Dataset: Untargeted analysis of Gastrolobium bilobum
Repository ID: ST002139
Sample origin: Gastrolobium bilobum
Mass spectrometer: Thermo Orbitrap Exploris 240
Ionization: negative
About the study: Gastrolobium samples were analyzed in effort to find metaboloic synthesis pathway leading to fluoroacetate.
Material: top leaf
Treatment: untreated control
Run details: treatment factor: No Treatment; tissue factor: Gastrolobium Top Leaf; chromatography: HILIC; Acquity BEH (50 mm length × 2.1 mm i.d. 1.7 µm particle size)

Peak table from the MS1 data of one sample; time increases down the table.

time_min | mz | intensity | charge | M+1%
0.82 | 119.9470 | 5.8e4 | - | -
0.82 | 93.0079 | 4.4e5 | - | -
0.82 | 231.9456 | 2.0e5 | - | -
0.82 | 180.9730 | 5.6e4 | - | -
0.82 | 102.9488 | 8.9e4 | - | -
0.83 | 100.9336 | 6.5e5 | - | -
0.83 | 338.0732 | 9.2e4 | - | -
0.83 | 129.9758 | 1.3e5 | - | -
0.83 | 415.0859 | 1.9e5 | - | -
0.83 | 279.9778 | 8.0e4 | - | -
0.83 | 134.0535 | 7.3e4 | - | -
0.83 | 349.8672 | 5.9e4 | - | -
0.83 | 349.1036 | 8.7e4 | - | -
0.83 | 275.9061 | 7.8e4 | - | -
0.83 | 163.8974 | 5.3e4 | - | -
0.83 | 102.9568 | 5.3e4 | - | -
0.84 | 99.0087 | 4.1e5 | 1 | 7
0.84 | 289.1658 | 8.7e4 | - | -
0.84 | 227.0565 | 6.9e4 | - | -
0.84 | 135.0444 | 1.9e5 | - | -
0.84 | 88.0040 | 6.7e4 | - | -
0.84 | 249.0368 | 8.5e4 | - | -
0.85 | 233.9431 | 1.5e5 | - | -
0.85 | 326.9035 | 5.3e4 | - | -
0.85 | 388.0886 | 1.7e5 | - | -
0.85 | 224.9087 | 6.3e4 | - | -
0.85 | 180.0527 | 3.5e5 | - | -
0.85 | 320.9807 | 1.0e5 | - | -
0.85 | 189.9316 | 8.0e4 | - | -
0.85 | 362.1095 | 5.5e4 | - | -
0.86 | 287.1502 | 1.1e5 | - | -
0.86 | 305.0785 | 1.0e5 | - | -
0.86 | 57.9757 | 7.4e4 | - | -
0.86 | 128.9596 | 1.5e5 | - | -
0.86 | 318.9395 | 1.2e5 | - | -
0.86 | 273.9426 | 5.6e4 | - | -
0.86 | 80.0016 | 5.6e4 | - | -
0.87 | 99.0087 | 5.4e5 | - | -
0.87 | 198.0463 | 4.4e5 | 1 | 14
0.87 | 135.0444 | 2.4e5 | - | -
0.87 | 262.9754 | 1.5e5 | - | -
0.87 | 314.0318 | 5.5e4 | - | -
0.87 | 299.0409 | 1.6e5 | - | -
0.87 | 345.1191 | 1.3e5 | - | -
0.87 | 143.0350 | 6.5e4 | - | -
0.87 | 198.0400 | 1.9e5 | - | -
0.88 | 235.0584 | 2.2e5 | - | -
0.89 | 236.8305 | 6.4e4 | - | -
0.89 | 99.0087 | 6.6e5 | - | -
0.89 | 100.0040 | 4.5e5 | - | -
0.90 | 381.0676 | 1.8e5 | - | -
0.90 | 68.9958 | 1.1e5 | - | -
0.90 | 351.0568 | 5.7e4 | - | -
0.90 | 190.0438 | 1.5e5 | - | -
0.90 | 274.0191 | 5.8e4 | - | -
0.90 | 288.9655 | 5.7e4 | - | -
0.90 | 157.0143 | 3.4e5 | - | -
0.90 | 159.0299 | 8.8e4 | - | -
0.90 | 149.0455 | 5.2e5 | - | -
0.90 | 173.0455 | 7.9e4 | - | -
0.91 | 59.0139 | 9.1e4 | - | -
0.91 | 72.9931 | 2.0e5 | - | -
0.91 | 299.0656 | 5.9e4 | - | -
0.91 | 241.0396 | 5.4e4 | - | -
0.91 | 128.9596 | 1.6e5 | - | -
0.91 | 212.0412 | 1.5e5 | - | -
0.91 | 157.0506 | 1.1e5 | - | -
0.91 | 89.0244 | 5.4e5 | - | -
0.91 | 240.0361 | 5.3e5 | - | -
0.91 | 213.0171 | 4.0e5 | 1 | 6
0.91 | 223.0460 | 3.2e5 | - | -
0.91 | 336.9990 | 1.2e5 | - | -
0.91 | 325.0930 | 1.1e5 | - | -
0.91 | 113.0244 | 8.5e4 | - | -
0.92 | 177.0405 | 5.0e5 | 1 | 9
0.92 | 365.0920 | 2.7e5 | 1 | 28
0.92 | 263.0386 | 2.1e5 | - | -
0.92 | 187.0193 | 1.1e5 | - | -
0.92 | 131.0350 | 2.7e5 | - | -
0.92 | 291.0335 | 2.0e5 | - | -
0.92 | 288.0055 | 6.5e4 | - | -
0.92 | 313.0352 | 6.6e4 | - | -
0.92 | 364.0099 | 5.3e4 | - | -
0.92 | 195.0510 | 6.1e5 | 1 | 7
0.92 | 337.0694 | 6.0e5 | 1 | 17
0.92 | 185.0222 | 3.4e5 | - | -
0.92 | 415.0858 | 2.3e5 | 1 | 17
0.92 | 299.0773 | 7.2e4 | - | -
0.92 | 465.0824 | 5.3e4 | - | -
0.93 | 281.0515 | 1.2e5 | - | -
0.93 | 194.0459 | 9.5e4 | - | -
0.93 | 149.0455 | 6.8e5 | 1 | 8
0.93 | 450.1980 | 1.8e5 | - | -
0.93 | 221.0189 | 5.4e4 | - | -
0.93 | 301.0929 | 8.6e4 | - | -
0.93 | 227.0541 | 8.4e4 | - | -
0.93 | 452.2136 | 6.1e4 | - | -
0.93 | 315.8846 | 5.6e4 | - | -
0.94 | 150.0561 | 1.6e5 | - | -
0.94 | 319.0824 | 1.2e5 | - | -
0.94 | 340.9214 | 1.0e5 | - | -
0.94 | 433.2080 | 2.0e5 | 1 | 22
0.94 | 423.1793 | 5.3e4 | - | -
0.94 | 451.2007 | 5.3e4 | - | -
0.94 | 349.0777 | 1.4e5 | - | -
0.94 | 435.2237 | 1.0e5 | - | -
0.94 | 237.0331 | 5.3e4 | - | -
0.95 | 324.9579 | 6.4e4 | - | -
0.95 | 273.9422 | 6.9e4 | - | -
0.95 | 226.0124 | 6.8e4 | - | -
0.95 | 565.1928 | 6.0e4 | - | -
0.95 | 353.1090 | 2.1e5 | - | -
0.95 | 235.9978 | 8.5e4 | - | -
0.95 | 219.0211 | 5.2e4 | - | -
0.95 | 172.0252 | 1.5e5 | - | -
0.95 | 304.0286 | 8.5e4 | - | -
0.95 | 129.0161 | 5.5e4 | - | -
0.96 | 253.0313 | 1.2e5 | - | -
0.96 | 173.0819 | 9.1e4 | - | -
0.96 | 292.0310 | 5.9e5 | - | -
0.96 | 305.0354 | 5.6e4 | - | -
0.96 | 280.9157 | 1.0e5 | - | -
0.96 | 231.9243 | 5.7e4 | - | -
0.96 | 387.0759 | 6.6e4 | - | -
0.97 | 293.0346 | 7.5e4 | - | -
0.97 | 345.9633 | 1.1e5 | - | -
0.97 | 337.0791 | 5.5e4 | - | -
0.97 | 191.0561 | 3.6e5 | - | -
0.97 | 281.0991 | 2.7e5 | - | -
0.97 | 254.0017 | 2.2e5 | - | -
0.97 | 318.0286 | 1.1e5 | - | -
0.97 | 280.0311 | 9.5e4 | - | -
0.97 | 254.0293 | 2.9e5 | - | -
0.97 | 303.0810 | 1.2e5 | - | -
0.97 | 183.9864 | 8.7e4 | - | -
0.98 | 239.0772 | 9.8e4 | - | -
0.98 | 368.0912 | 7.3e4 | - | -
0.98 | 371.0048 | 6.6e4 | - | -
0.98 | 307.9348 | 1.2e5 | - | -
0.98 | 68.0142 | 5.7e4 | - | -
0.98 | 365.0711 | 4.1e5 | - | -
0.98 | 323.0621 | 1.2e5 | - | -
0.98 | 257.9867 | 1.1e5 | - | -
0.98 | 156.9754 | 7.1e4 | - | -
0.98 | 383.0809 | 5.8e5 | 1 | 18
0.98 | 190.8425 | 1.2e5 | - | -
0.98 | 332.9496 | 1.1e5 | - | -
0.99 | 446.0395 | 1.3e5 | - | -
0.99 | 228.9787 | 1.1e5 | - | -
0.99 | 554.9965 | 2.9e5 | - | -
0.99 | 286.0907 | 1.7e5 | - | -
0.99 | 335.9423 | 1.0e5 | - | -
0.99 | 227.0105 | 2.6e5 | - | -
0.99 | 231.9392 | 1.2e5 | - | -
1.00 | 63.5043 | 1.5e5 | - | -
1.00 | 639.1205 | 1.3e5 | - | -
1.00 | 61.9893 | 1.3e5 | - | -
1.00 | 132.9919 | 1.1e5 | - | -
1.00 | 116.9286 | 2.5e5 | - | -
1.00 | 352.0889 | 2.1e5 | - | -
1.00 | 334.0782 | 2.0e5 | - | -
1.00 | 503.1959 | 1.3e5 | - | -
1.00 | 219.1068 | 2.7e5 | - | -
1.00 | 447.0934 | 2.3e5 | - | -
1.00 | 117.0193 | 3.0e5 | - | -
1.00 | 405.0945 | 1.5e5 | - | -
1.01 | 236.0412 | 2.7e5 | - | -
1.01 | 80.9748 | 1.2e5 | - | -
1.01 | 448.9608 | 2.6e5 | - | -
1.01 | 308.9555 | 2.6e5 | - | -
1.01 | 231.0776 | 2.9e5 | - | -
1.01 | 172.9993 | 2.5e5 | - | -
1.02 | 291.9468 | 2.7e5 | - | -
1.02 | 308.9842 | 1.8e5 | - | -
1.02 | 331.9479 | 6.1e5 | - | -
1.02 | 430.9869 | 2.5e5 | - | -
1.02 | 101.9338 | 2.3e5 | - | -
1.02 | 56.7495 | 1.4e5 | - | -
1.02 | 230.9979 | 3.3e5 | - | -
1.02 | 145.9236 | 1.6e5 | - | -
1.02 | 383.0044 | 1.6e5 | - | -
1.03 | 190.0357 | 4.5e5 | - | -
1.03 | 259.0071 | 3.2e5 | - | -
1.03 | 209.9894 | 2.0e5 | - | -
1.03 | 142.9950 | 1.9e5 | - | -
1.03 | 386.0555 | 1.5e5 | - | -
1.03 | 156.9755 | 1.5e5 | - | -
1.03 | 288.9567 | 4.1e5 | - | -
1.03 | 183.9918 | 1.6e5 | - | -
1.03 | 435.9582 | 3.8e5 | - | -
1.03 | 120.0315 | 3.2e5 | - | -
1.03 | 191.0141 | 2.1e5 | - | -
1.03 | 517.2118 | 1.6e5 | - | -
1.03 | 90.9998 | 3.0e5 | - | -
1.03 | 425.0030 | 3.9e5 | - | -
1.03 | 129.0225 | 2.2e5 | - | -
1.03 | 318.9322 | 1.9e5 | - | -
1.03 | 86.0328 | 1.4e5 | - | -
1.04 | 239.0296 | 4.9e5 | - | -
1.04 | 112.0121 | 4.6e5 | - | -
1.04 | 80.9156 | 2.9e5 | - | -
1.04 | 242.0003 | 1.6e5 | - | -
1.04 | 367.0882 | 6.0e5 | - | -
1.04 | 130.0227 | 5.9e5 | - | -
1.04 | 401.9479 | 2.4e5 | - | -
1.04 | 369.0075 | 1.8e5 | - | -
1.04 | 256.9705 | 4.1e5 | - | -
1.04 | 415.0131 | 3.2e5 | - | -
1.04 | 226.7611 | 2.2e5 | - | -
1.04 | 83.0138 | 6.1e5 | - | -
1.04 | 182.9701 | 3.8e5 | - | -
1.04 | 418.9554 | 2.5e5 | - | -
1.05 | 78.9177 | 3.7e5 | - | -
1.05 | 245.0071 | 3.1e5 | - | -
1.05 | 255.9366 | 2.4e5 | - | -
1.05 | 197.0066 | 2.2e5 | - | -
1.05 | 67.7370 | 1.5e5 | - | -
1.05 | 521.0429 | 1.3e5 | - | -
1.05 | 220.7667 | 3.7e5 | - | -
1.05 | 250.0027 | 3.1e5 | - | -
1.05 | 428.9495 | 2.0e5 | - | -
1.05 | 405.0062 | 2.0e5 | - | -
1.05 | 290.9545 | 4.3e5 | - | -
1.05 | 381.0312 | 3.6e5 | - | -
1.05 | 176.0646 | 3.3e5 | - | -
1.05 | 321.0464 | 3.0e5 | - | -
1.05 | 189.0041 | 3.0e5 | - | -
1.05 | 503.1959 | 2.2e5 | - | -
1.06 | 174.0170 | 7.0e5 | - | -
1.06 | 101.0244 | 5.3e5 | - | -
1.06 | 356.0128 | 3.8e5 | - | -
1.06 | 178.8152 | 6.4e5 | - | -
1.06 | 386.0729 | 5.3e5 | - | -
1.06 | 180.8129 | 3.2e5 | - | -
1.06 | 393.0313 | 2.2e5 | - | -
1.06 | 426.9517 | 2.2e5 | - | -
1.06 | 93.0206 | 1.7e5 | - | -
1.06 | 193.0240 | 1.6e5 | - | -
1.06 | 272.0260 | 4.0e5 | - | -
1.06 | 176.8174 | 3.7e5 | - | -
1.06 | 238.0092 | 2.9e5 | - | -
1.06 | 353.1090 | 2.5e5 | - | -
1.06 | 350.0335 | 2.1e5 | - | -
1.06 | 101.0130 | 1.7e5 | - | -
1.06 | 59.0133 | 1.7e5 | - | -
1.06 | 428.0321 | 1.6e5 | - | -
1.06 | 309.0464 | 4.5e5 | - | -
1.06 | 386.0561 | 1.9e5 | - | -
1.06 | 63.5043 | 1.5e5 | - | -
1.07 | 275.0410 | 2.5e5 | - | -
1.07 | 194.0459 | 1.9e5 | - | -
1.07 | 348.0149 | 1.2e5 | - | -
1.07 | 410.0212 | 5.4e5 | - | -
1.07 | 368.0437 | 3.4e5 | - | -
1.07 | 91.2599 | 1.3e5 | - | -
1.07 | 73.0295 | 5.0e5 | - | -
1.07 | 307.0171 | 3.1e5 | - | -
1.07 | 115.0037 | 3.0e5 | - | -
1.07 | 337.0189 | 1.8e5 | - | -
1.07 | 479.1092 | 1.1e5 | - | -
1.08 | 150.0560 | 2.0e5 | - | -
1.08 | 368.0623 | 1.6e5 | - | -
1.08 | 127.0037 | 1.6e5 | - | -
1.08 | 336.9991 | 4.8e5 | - | -
1.08 | 68.0016 | 1.6e5 | - | -
1.09 | 113.9914 | 1.6e5 | - | -
1.09 | 357.0050 | 5.4e5 | - | -
1.10 | 382.0629 | 4.5e5 | - | -
1.10 | 322.1144 | 3.0e5 | - | -
1.10 | 163.0248 | 2.1e5 | - | -
1.10 | 124.9880 | 9.5e4 | - | -
1.10 | 223.0459 | 3.6e5 | - | -
1.10 | 263.0406 | 2.1e5 | - | -
1.10 | 87.0088 | 6.5e4 | - | -
1.10 | 375.0156 | 2.3e5 | - | -
1.10 | 177.0405 | 2.1e5 | - | -
1.10 | 128.9596 | 1.1e5 | - | -
1.11 | 196.1078 | 1.2e5 | - | -
1.11 | 325.1845 | 5.9e4 | - | -
1.11 | 281.0514 | 3.2e5 | - | -
1.11 | 291.0353 | 9.9e4 | - | -
1.12 | 294.0281 | 6.3e4 | - | -
1.12 | 161.0820 | 8.4e4 | - | -
1.12 | 344.9788 | 7.0e4 | - | -
1.12 | 267.0358 | 6.6e4 | - | -
1.12 | 339.1048 | 1.1e5 | - | -
1.12 | 304.0287 | 1.1e5 | - | -
1.12 | 321.0828 | 6.7e4 | - | -
1.12 | 356.0129 | 2.2e5 | - | -
1.12 | 242.0671 | 1.7e5 | - | -
1.12 | 551.2711 | 8.9e4 | - | -
1.12 | 117.0193 | 7.7e4 | - | -
1.13 | 68.9958 | 9.8e4 | - | -
1.13 | 383.0799 | 9.1e4 | - | -
1.13 | 197.0068 | 7.6e4 | - | -
1.13 | 191.0142 | 7.0e4 | - | -
1.13 | 88.0040 | 9.6e4 | - | -
1.13 | 367.0882 | 1.9e5 | - | -
1.13 | 554.9966 | 1.7e5 | - | -
1.13 | 433.2081 | 1.3e5 | - | -
1.13 | 321.0464 | 1.2e5 | - | -
1.13 | 293.0514 | 1.7e5 | - | -
1.13 | 292.0311 | 1.6e5 | - | -
1.13 | 337.0777 | 1.1e5 | - | -
1.13 | 163.9857 | 5.8e4 | - | -
1.14 | 400.9450 | 2.3e5 | - | -
1.14 | 280.0312 | 2.2e5 | - | -
1.14 | 309.0465 | 1.3e5 | - | -
1.14 | 291.9475 | 9.5e4 | - | -
1.14 | 100.0041 | 8.8e4 | - | -
1.14 | 287.1501 | 4.1e5 | - | -
1.14 | 178.8152 | 8.9e4 | - | -
1.14 | 63.5041 | 6.0e4 | - | -
1.14 | 144.9235 | 2.5e5 | - | -
1.14 | 270.9460 | 1.9e5 | - | -
1.14 | 330.0831 | 1.6e5 | - | -
1.14 | 331.9479 | 1.4e5 | - | -
1.14 | 215.0925 | 5.8e4 | - | -
1.15 | 307.0173 | 2.4e5 | - | -
1.15 | 337.0189 | 1.1e5 | - | -
1.15 | 228.0837 | 7.1e4 | - | -
1.15 | 143.0351 | 5.8e4 | - | -
1.15 | 316.7388 | 5.6e4 | - | -
1.15 | 296.9815 | 1.7e5 | - | -
1.15 | 272.9438 | 1.7e5 | - | -
1.15 | 434.0941 | 1.6e5 | - | -
1.15 | 176.0645 | 8.7e4 | - | -
1.15 | 200.0566 | 8.2e4 | - | -
1.15 | 168.9896 | 7.3e4 | - | -
1.15 | 322.9888 | 8.0e4 | - | -
1.15 | 418.0824 | 1.9e5 | - | -
1.15 | 317.0879 | 1.8e5 | - | -
1.15 | 307.9348 | 1.5e5 | - | -
1.15 | 324.9865 | 9.4e4 | - | -
1.15 | 244.0589 | 7.4e4 | - | -
1.15 | 371.0044 | 7.1e4 | - | -
1.16 | 327.0238 | 1.5e5 | - | -
1.16 | 131.0350 | 1.4e5 | - | -
1.16 | 436.8748 | 1.1e5 | - | -
1.16 | 129.0162 | 7.7e4 | - | -
1.16 | 63.5042 | 6.3e4 | - | -
1.16 | 262.9054 | 5.8e4 | - | -
1.16 | 311.0498 | 2.7e5 | - | -
1.16 | 100.9336 | 2.2e5 | - | -
1.16 | 173.9261 | 1.5e5 | - | -
1.16 | 360.9982 | 1.3e5 | - | -
1.16 | 551.1771 | 8.8e4 | - | -
1.16 | 237.0330 | 7.9e4 | - | -
1.16 | 281.0443 | 7.6e4 | - | -
1.16 | 435.9581 | 5.8e4 | - | -
1.16 | 61.9895 | 5.2e4 | - | -
1.16 | 351.0571 | 1.8e5 | - | -
1.16 | 323.0234 | 1.4e5 | - | -
1.16 | 176.8175 | 9.3e4 | - | -
1.16 | 236.8305 | 6.7e4 | - | -
1.16 | 219.0077 | 8.6e4 | - | -
1.16 | 111.0202 | 7.8e4 | - | -
1.16 | 336.8588 | 6.0e4 | - | -
1.16 | 403.0999 | 5.7e4 | - | -
1.17 | 245.0070 | 1.4e5 | - | -
1.17 | 302.0453 | 8.5e4 | - | -
1.17 | 159.0299 | 8.0e4 | - | -
1.17 | 342.9870 | 3.9e5 | - | -
1.17 | 132.9918 | 2.2e5 | - | -
1.17 | 383.9904 | 2.1e5 | - | -
1.17 | 340.9215 | 1.4e5 | - | -
1.17 | 487.1321 | 1.4e5 | - | -
1.17 | 377.1206 | 8.9e4 | - | -
1.17 | 407.0520 | 3.5e5 | - | -
1.17 | 250.0027 | 1.5e5 | - | -
1.17 | 254.0017 | 1.1e5 | - | -
1.17 | 68.9958 | 8.7e4 | - | -
1.17 | 182.9704 | 6.7e4 | - | -
1.17 | 388.9926 | 1.6e5 | - | -
1.17 | 282.0393 | 1.5e5 | - | -
1.17 | 371.0042 | 6.5e4 | - | -
1.18 | 280.9157 | 1.1e5 | - | -
1.18 | 227.0529 | 1.0e5 | - | -
1.18 | 129.9757 | 7.9e4 | - | -
1.18 | 439.1821 | 7.4e4 | - | -
1.18 | 410.9748 | 7.3e4 | - | -
1.18 | 391.1360 | 2.1e5 | - | -
1.18 | 102.9488 | 1.3e5 | - | -
1.18 | 347.0982 | 2.2e5 | - | -
1.18 | 408.0551 | 7.2e4 | - | -
1.18 | 333.0939 | 6.3e4 | - | -
1.18 | 147.0663 | 2.4e5 | - | -
1.18 | 291.9479 | 6.3e4 | - | -
1.19 | 325.0778 | 3.4e5 | - | -
1.19 | 245.9843 | 1.7e5 | - | -
1.19 | 321.0829 | 8.0e4 | - | -
1.19 | 325.1139 | 2.6e5 | - | -
1.19 | 496.2402 | 6.3e4 | - | -
1.19 | 157.8719 | 1.3e5 | - | -
1.19 | 133.0507 | 9.7e4 | - | -
1.20 | 328.0787 | 6.6e5 | 1 | 14
1.20 | 196.0544 | 8.8e4 | - | -
1.20 | 248.9217 | 8.7e4 | - | -
1.20 | 63.5043 | 6.2e4 | - | -
1.20 | 342.1042 | 2.3e5 | - | -
